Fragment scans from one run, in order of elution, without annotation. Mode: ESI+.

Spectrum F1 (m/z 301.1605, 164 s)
strong (>30%): 165.0871 195.0993
medium (5-30%): 163.0729 166.0922 179.1083 271.1505
weak (<5%): 136.0601 215.0571 220.0268 250.0507

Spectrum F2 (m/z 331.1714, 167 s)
strong (>30%): 163.0728 225.1089
medium (5-30%): 164.0691 165.0853 177.0910 193.0824 195.0935 207.0976 226.1107 301.1617

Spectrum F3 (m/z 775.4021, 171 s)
strong (>30%): 337.1587 399.1953
medium (5-30%): 338.1617 400.1971
weak (<5%): 339.1628 355.1639 396.2091 397.2228 401.1929 403.1789

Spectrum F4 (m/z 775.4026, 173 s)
strong (>30%): 337.1586 399.1951
medium (5-30%): 338.1595 400.1979
weak (<5%): 251.0704 339.1651 369.1843 395.2141 401.1995 487.2171

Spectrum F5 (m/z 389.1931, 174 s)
strong (>30%): 205.1304
medium (5-30%): 154.9857 178.1163 206.1357 207.1442 223.1419 326.9838 389.1910
weak (<5%): 172.9930 205.0464

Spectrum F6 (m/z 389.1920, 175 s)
strong (>30%): 205.1305 389.1921
medium (5-30%): 154.9846 172.9955 178.1194 206.1324 223.1393 266.9832 353.1724 387.1772

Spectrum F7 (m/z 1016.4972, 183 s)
strong (>30%): 952.4970 953.5004 1016.5012
medium (5-30%): 234.0763 485.2421 516.7311 952.6531 954.5092 1014.0005 1014.4922

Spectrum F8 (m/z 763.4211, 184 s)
strong (>30%): 413.2101
medium (5-30%): 51.9512 351.1690 366.2704 373.1980 381.1840 391.1749 414.2094 415.2128 516.7433

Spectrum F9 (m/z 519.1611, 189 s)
strong (>30%): 148.0424 179.0844
medium (5-30%): 88.0245 149.0441 150.0393 150.0562 178.0778 180.0869 519.1614
weak (<5%): 376.0689

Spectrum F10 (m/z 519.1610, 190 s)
strong (>30%): 148.0418 179.0852
medium (5-30%): 137.0438 149.0462 172.0053 180.0894 194.0461 274.1470 341.0882 519.1583

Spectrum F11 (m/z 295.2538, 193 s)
strong (>30%): 295.2542
medium (5-30%): 128.1110 161.0946 213.1736 214.1723 221.9795 259.0034 285.0960 293.0007 293.1650

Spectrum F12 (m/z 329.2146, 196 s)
strong (>30%): 247.1351 329.2151
medium (5-30%): 165.0587 166.0518 167.0557 195.0415 196.0580 248.1430 249.1381
weak (<5%): 211.1600

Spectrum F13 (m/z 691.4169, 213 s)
strong (>30%): 357.2030
medium (5-30%): 177.0868 283.1380 355.1800 358.2099 359.2154 361.1864 490.7005

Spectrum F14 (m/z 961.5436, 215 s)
strong (>30%): 627.3267 628.3323 629.3240
medium (5-30%): 167.1128 274.1858 283.1987 357.2066 390.2733 630.3286

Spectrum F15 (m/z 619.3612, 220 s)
strong (>30%): 100.1120 255.2045
medium (5-30%): 101.1178 256.2051 383.3098 619.3625
weak (<5%): 102.1156 177.0882 375.0753 539.3651

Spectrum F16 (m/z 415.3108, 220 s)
strong (>30%): 135.0788 415.3109
medium (5-30%): 281.2382 303.1779 311.1319 348.1935 383.1850 388.8230 389.2708 413.2002

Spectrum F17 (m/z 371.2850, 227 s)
strong (>30%): 371.2848
medium (5-30%): 268.2633 269.2623 289.2079 290.2076
weak (<5%): 91.0558 100.0354 133.0970 311.1872 317.1606

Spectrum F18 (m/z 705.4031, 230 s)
strong (>30%): 177.0874 207.0975 283.1485 359.2021 673.3757
medium (5-30%): 178.0918 208.1019 253.1394 284.1550 377.2154

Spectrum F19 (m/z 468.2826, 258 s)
strong (>30%): 111.1180 181.1153 244.1328 287.2543 288.2738 306.2339 343.2150 468.2842
medium (5-30%): 293.0610 325.1908

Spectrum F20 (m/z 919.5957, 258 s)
strong (>30%): 471.2913
medium (5-30%): 472.2951 473.2965 789.9907
weak (<5%): 149.1005 244.1334 360.6631 468.2848 471.2222 692.9547

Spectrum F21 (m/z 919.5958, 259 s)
strong (>30%): 471.2924
medium (5-30%): 472.2931 473.2995
weak (<5%): 469.7927 523.7143 677.9958 692.4299

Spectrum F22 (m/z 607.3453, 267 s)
strong (>30%): 607.3468
medium (5-30%): 100.1112 181.0929 224.1631 232.0942 246.1465 246.2107 255.1656 306.1785 404.2475

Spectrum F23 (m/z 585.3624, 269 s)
strong (>30%): 100.1117 255.1698
medium (5-30%): 239.1409 256.1737 269.1906 331.1979 332.1895 382.2665 395.0642 545.6085

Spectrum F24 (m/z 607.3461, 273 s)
strong (>30%): 607.3456
medium (5-30%): 166.0832 181.0931 224.1639 232.0931 246.1460 306.1770 404.2535
weak (<5%): 100.1114 255.1696

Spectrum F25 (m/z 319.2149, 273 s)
strong (>30%): 319.2147
medium (5-30%): 224.1607 312.1569
weak (<5%): 260.0625

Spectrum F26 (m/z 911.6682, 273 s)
strong (>30%): 319.2144 615.4409
medium (5-30%): 320.2193 337.2249 616.4439
weak (<5%): 190.0838 321.2258 337.1959 615.3754 617.4407

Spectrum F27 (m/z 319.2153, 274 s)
strong (>30%): 319.2159
medium (5-30%): 124.0857
weak (<5%): 131.0878 278.0714 317.1958

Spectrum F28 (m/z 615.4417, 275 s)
strong (>30%): 319.2154
medium (5-30%): 320.2192 337.2248 338.2321 615.4416
weak (<5%): 318.2099 319.1489 319.2647 321.2235 377.0120

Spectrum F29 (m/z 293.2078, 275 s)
strong (>30%): 133.0800 202.0959 215.1520 275.1964 291.1935
medium (5-30%): 115.0664 213.1426

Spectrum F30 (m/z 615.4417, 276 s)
strong (>30%): 319.2150
medium (5-30%): 320.2180 337.2228 615.4417
weak (<5%): 338.2290 482.0216

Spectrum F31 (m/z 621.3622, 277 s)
strong (>30%): 621.3587
medium (5-30%): 100.1120 166.0853 182.0790 195.1089 224.1600 269.1851 390.2578 540.0010 558.0333

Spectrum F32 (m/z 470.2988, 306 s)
strong (>30%): 245.1333 254.1447 289.2716 290.2745 327.2183 470.2933

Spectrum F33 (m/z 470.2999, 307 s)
strong (>30%): 289.2727
medium (5-30%): 245.1291 263.1475 271.2579 290.2782 332.9355 345.2363 467.7055

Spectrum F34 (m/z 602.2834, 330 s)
strong (>30%): 602.2859
medium (5-30%): 156.1064 193.0505 271.1654 398.2618 512.3727 552.2594 570.2629 584.2803 586.2766

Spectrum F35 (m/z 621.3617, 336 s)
strong (>30%): 195.1094 621.3635
medium (5-30%): 114.0901 142.0863 196.1120 224.1634 246.1462 269.1852 291.1698 418.2686

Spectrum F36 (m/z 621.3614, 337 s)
strong (>30%): 195.1099 621.3630
medium (5-30%): 114.0921 142.0851 182.0780 196.1143 224.1628 269.1862 320.1929 418.2657

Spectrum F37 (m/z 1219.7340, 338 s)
strong (>30%): 621.3603 622.3616
medium (5-30%): 623.3651
weak (<5%): 621.2518 622.2629 622.7258

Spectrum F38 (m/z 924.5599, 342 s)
strong (>30%): 922.0072
medium (5-30%): 653.2220 921.9019 922.5646 923.0099
weak (<5%): 921.5609 922.8011

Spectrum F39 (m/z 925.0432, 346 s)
strong (>30%): 921.5412 921.9969 922.9914
medium (5-30%): 552.3413 914.0594 914.5613 922.1825 922.5380 922.8083 925.0411

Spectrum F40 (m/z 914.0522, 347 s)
strong (>30%): 914.0490
medium (5-30%): 157.0570 200.1345 241.1841 354.2635 439.2763 469.2644 597.3185 902.5606 903.0601

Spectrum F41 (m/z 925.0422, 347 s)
strong (>30%): 921.5325 921.9939 922.5407 922.9982 925.0481
medium (5-30%): 850.0186 913.5580 914.5493 922.3887 923.5307

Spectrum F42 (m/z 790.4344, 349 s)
strong (>30%): 790.4346
medium (5-30%): 351.1047 353.1004 452.1521 464.1532 508.1796 746.4051 747.4221 772.4260
weak (<5%): 408.1270

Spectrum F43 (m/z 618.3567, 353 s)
strong (>30%): 195.1075 269.1851 418.2645
medium (5-30%): 177.0954 224.1662 241.1881 320.1933 337.1015 441.1799 591.3438

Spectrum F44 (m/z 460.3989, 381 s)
strong (>30%): 460.3983
medium (5-30%): 67.5054
weak (<5%): 442.3088

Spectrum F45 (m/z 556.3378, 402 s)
strong (>30%): 100.1124 198.1481 226.1414 353.2415
medium (5-30%): 170.1521 199.1495 204.1005 227.1471 331.1998 354.2461

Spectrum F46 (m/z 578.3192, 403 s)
strong (>30%): 224.1640 578.3184
medium (5-30%): 100.1110 198.1441 206.1039 225.1695 226.0812 226.1444 232.0932 246.1472

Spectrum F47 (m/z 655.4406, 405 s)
strong (>30%): 655.4408
weak (<5%): 278.2081 304.2264 346.2088 348.1640 373.2802 417.2741 486.3300 487.3315 653.2969

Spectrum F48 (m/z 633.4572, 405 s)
strong (>30%): 250.2168 395.2898 396.2938
medium (5-30%): 142.0835 239.1742 251.2209 269.1840 324.2274 325.2292 397.2945

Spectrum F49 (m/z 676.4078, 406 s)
strong (>30%): 191.1178 193.1320 346.2101 348.2261
medium (5-30%): 192.1213 219.1141 318.2168 331.1982 473.3126 676.3996

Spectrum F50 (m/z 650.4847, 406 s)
strong (>30%): 324.2263 395.2896
medium (5-30%): 239.1738 250.2168 278.2069 310.2356 325.2261 346.2102 363.2670 396.2932

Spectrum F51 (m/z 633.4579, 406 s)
strong (>30%): 239.1748 250.2161 395.2884
medium (5-30%): 239.1467 251.2173 269.1844 310.2392 324.2271 325.2292 396.2932

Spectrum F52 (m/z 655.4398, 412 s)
strong (>30%): 196.1335 655.4416
medium (5-30%): 112.0380 192.1008 197.1365 211.1420 486.3324 637.3961 652.3976 653.4047

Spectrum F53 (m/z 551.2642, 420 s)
strong (>30%): 551.2642
medium (5-30%): 449.2021 451.2447 461.2368 463.2117 464.2149 493.2570 522.2214 523.2735
weak (<5%): 505.2598

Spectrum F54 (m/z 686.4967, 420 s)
strong (>30%): 686.4968
medium (5-30%): 163.1152 572.3867 630.4349 668.4803
weak (<5%): 573.4048 684.3138

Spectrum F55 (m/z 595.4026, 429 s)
strong (>30%): 317.1796 335.1887
medium (5-30%): 94.0857 185.1333 226.1465 318.1864 319.1727 336.1915 337.1847 354.2499

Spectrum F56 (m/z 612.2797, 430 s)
strong (>30%): 198.1467 224.1629 612.2772
medium (5-30%): 206.0980 225.1673 226.1397 332.2293 333.1488 375.2188 593.3541

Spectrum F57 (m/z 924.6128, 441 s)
strong (>30%): 922.0078
medium (5-30%): 156.0988 528.8601 592.4074 923.0284

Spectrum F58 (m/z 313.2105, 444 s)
strong (>30%): 313.2097
medium (5-30%): 115.0672 149.0557 197.1460 231.1320 232.1293
weak (<5%): 99.9837 231.1037 232.1088 293.1802

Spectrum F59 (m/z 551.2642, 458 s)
strong (>30%): 533.2535 551.2635
medium (5-30%): 449.2318 460.2260 461.2347 462.2339 463.2138 534.2543
weak (<5%): 495.2695 523.2664

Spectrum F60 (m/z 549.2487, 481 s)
strong (>30%): 549.2492
medium (5-30%): 438.2435 521.2567 522.2624
weak (<5%): 436.2243 449.2327 477.2267 479.2457 520.2120 523.2534

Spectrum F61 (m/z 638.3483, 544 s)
strong (>30%): 638.3467
medium (5-30%): 435.2509 461.2370 462.2374 475.2390 517.2595 518.2586 597.3281 610.3383 611.3599

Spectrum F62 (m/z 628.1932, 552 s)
strong (>30%): 223.0616 225.0430 299.0608 355.0703 371.0996 372.1044
medium (5-30%): 167.0556 285.0084 373.0960 445.1182

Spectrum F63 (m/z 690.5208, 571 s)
strong (>30%): 690.5191
medium (5-30%): 411.0942 535.2697

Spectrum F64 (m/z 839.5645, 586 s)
strong (>30%): 839.5664
medium (5-30%): 246.1514 413.3175 414.3166 487.3943 538.3967 636.4688 637.4762 837.5731

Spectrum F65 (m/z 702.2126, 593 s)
strong (>30%): 223.0628 225.0428 266.9973 285.0074 299.0616 355.0685 359.0274 371.1020 429.0877 445.1207

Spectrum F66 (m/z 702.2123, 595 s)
strong (>30%): 167.0548 223.0622 225.0422 285.0074 297.0802 299.0605 355.0696 359.0278 371.0996 445.1173

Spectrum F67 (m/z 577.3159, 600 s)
strong (>30%): 507.2719 535.2677 536.2778 577.3165
medium (5-30%): 433.1989 448.2027 491.2209 508.2735 535.1818 537.2707

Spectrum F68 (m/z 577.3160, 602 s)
strong (>30%): 535.2692 536.2721 577.3154
medium (5-30%): 436.2658 447.2191 507.2782 508.2763 517.2493 534.2547 535.3627

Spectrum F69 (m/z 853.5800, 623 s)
strong (>30%): 853.5784
medium (5-30%): 160.1060 166.0804 321.1970 374.3074 396.2832 427.3276 428.3300 650.4916 851.5242

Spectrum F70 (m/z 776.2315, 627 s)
strong (>30%): 223.0627 225.0411 285.0080 299.0609 355.0694 359.0274 371.0978 372.1000 429.0861
medium (5-30%): 281.0479

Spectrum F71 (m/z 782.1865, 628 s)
strong (>30%): 299.0611 301.0589 357.0643 371.0973 373.0976 782.1889
medium (5-30%): 225.0411 302.0589 359.0276 431.0927

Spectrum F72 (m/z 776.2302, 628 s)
strong (>30%): 167.0539 223.0622 225.0425 285.0091 299.0616 355.0687 359.0276 371.0992 372.0977 445.1181

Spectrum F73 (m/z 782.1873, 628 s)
strong (>30%): 227.0363 357.0671 372.1018 373.0995 782.1892
medium (5-30%): 300.0642 301.0611 371.1006 374.0935 447.1173

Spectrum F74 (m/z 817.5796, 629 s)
strong (>30%): 814.5276 817.5824
medium (5-30%): 166.0844 391.3215 614.4810 615.4838 646.4036 815.0341 815.5406 816.0320

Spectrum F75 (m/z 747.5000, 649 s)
strong (>30%): 251.0891 747.4967
medium (5-30%): 252.0952 269.1020 575.3531 635.3843 687.4710 709.3798 744.5388 745.5353

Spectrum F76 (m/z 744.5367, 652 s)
strong (>30%): 233.0807 251.0903 269.1005 270.1072 744.5378
medium (5-30%): 205.0866 253.1059 308.1488 572.3913 742.5283

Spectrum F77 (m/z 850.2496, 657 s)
strong (>30%): 299.0632 355.0682 359.0266 371.1015 445.1178
medium (5-30%): 223.0628 285.0066 356.0695 357.0657 372.1001

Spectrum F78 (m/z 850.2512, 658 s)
strong (>30%): 223.0633 285.0100 299.0605 355.0695 356.0686 359.0287 371.1011 445.1167
medium (5-30%): 225.0412 360.0272

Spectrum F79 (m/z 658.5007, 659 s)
strong (>30%): 225.0759 658.5001
medium (5-30%): 179.0705 207.0637 243.0870 355.2086 467.3344 546.3751 601.4427 656.4880

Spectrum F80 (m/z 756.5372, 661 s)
strong (>30%): 320.1479 756.5336
medium (5-30%): 183.0654 274.1418 292.1521 302.1378 472.2703 584.3900 644.4227 696.5134

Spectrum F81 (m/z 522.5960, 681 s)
strong (>30%): 522.5961
medium (5-30%): 270.3158

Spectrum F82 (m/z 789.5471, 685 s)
strong (>30%): 279.0846 789.5494
medium (5-30%): 235.0952 261.0717 280.0883 297.0961 617.4005 678.4330 786.5803 787.5801

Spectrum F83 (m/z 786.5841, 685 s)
strong (>30%): 235.0952 279.0870 297.0941 786.5874
medium (5-30%): 207.0995 233.0811 353.1560 354.1599 617.4031 729.5197

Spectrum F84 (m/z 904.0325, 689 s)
strong (>30%): 460.4635 492.5062 519.5071 520.5142 521.5255 549.5643 567.5089 606.5966 627.5631 904.0339

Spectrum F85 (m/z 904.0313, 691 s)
strong (>30%): 460.4657 520.5145 567.5090 606.5974 627.5609 904.0326
medium (5-30%): 519.5084 548.5587 626.5529 628.5601

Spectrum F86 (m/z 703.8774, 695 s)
strong (>30%): 591.6953 703.8760
medium (5-30%): 327.3102 479.5099 480.5043 592.6998
weak (<5%): 181.1424 254.1440 309.2967 367.3359

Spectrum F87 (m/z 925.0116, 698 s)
strong (>30%): 625.5458 626.5475 627.5437 922.0084 923.0151
medium (5-30%): 565.4944 593.5013 643.5665 644.5677 925.0086

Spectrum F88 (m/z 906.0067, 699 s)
strong (>30%): 520.5144 567.5081 626.5552 627.5609 628.5628 629.5629 904.0350 906.0057
medium (5-30%): 460.4622 606.6005

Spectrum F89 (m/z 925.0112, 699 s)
strong (>30%): 625.5449 626.5485 627.5462 643.5640 922.0059 923.0093
medium (5-30%): 583.5076 593.5048 628.5494 645.5623

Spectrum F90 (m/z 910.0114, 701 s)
strong (>30%): 626.5582 627.5602 628.5625 629.5597 907.0107
medium (5-30%): 567.5109 568.5107 569.5097 906.0095 908.0057

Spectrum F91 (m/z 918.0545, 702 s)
strong (>30%): 625.5449
medium (5-30%): 565.4951 579.5684 583.5165 593.5021 607.5779 626.5492 642.5611 643.5663 903.9854

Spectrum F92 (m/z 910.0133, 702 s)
strong (>30%): 567.5116 569.5070 626.5544 627.5632 628.5620 629.5641 630.5671 906.0027 907.0100 908.0032

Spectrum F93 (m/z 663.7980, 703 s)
strong (>30%): 439.4297 495.5198 663.7968
medium (5-30%): 327.2506 383.3391 440.4377 496.5240 551.6162 607.7090 608.7091

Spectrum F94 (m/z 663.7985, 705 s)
strong (>30%): 383.3384 439.4298 440.4324 495.5227 496.5266 607.7042 663.7988
medium (5-30%): 327.2471 551.6140 608.7153

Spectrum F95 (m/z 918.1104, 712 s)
strong (>30%): 625.5464 642.5573 643.5673
medium (5-30%): 537.4794 582.5078 583.5146 593.4954 610.5102 626.5463 644.5646

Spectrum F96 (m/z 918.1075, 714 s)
strong (>30%): 583.5115 625.5448 643.5646
medium (5-30%): 584.5169 593.5034 611.5264 626.5480 642.5580 644.5709 918.1092

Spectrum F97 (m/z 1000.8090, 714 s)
strong (>30%): 299.2159 355.2540 356.2555 357.2513 359.2146 371.2943 372.2938 445.3506
medium (5-30%): 360.2148 429.3091

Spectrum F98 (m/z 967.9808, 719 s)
strong (>30%): 669.5179 670.5215 671.5179 672.5203 689.5380 965.9745 967.9819
medium (5-30%): 637.4727 639.4757 687.5386

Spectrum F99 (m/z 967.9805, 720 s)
strong (>30%): 639.4756 669.5195 670.5224 671.5197 672.5225 687.5413 689.5372 965.9809 967.9808
medium (5-30%): 688.5321

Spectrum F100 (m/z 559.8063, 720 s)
strong (>30%): 559.8070
medium (5-30%): 143.0122 515.5800 556.6560

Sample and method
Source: Alcyonacea (coral)
MS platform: maXis 4G
Preparation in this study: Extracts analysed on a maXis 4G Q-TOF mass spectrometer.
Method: maXis 4G, LC-MS/MS
Material: coral extract
Study: SIO coral
Tags: coral
Accession: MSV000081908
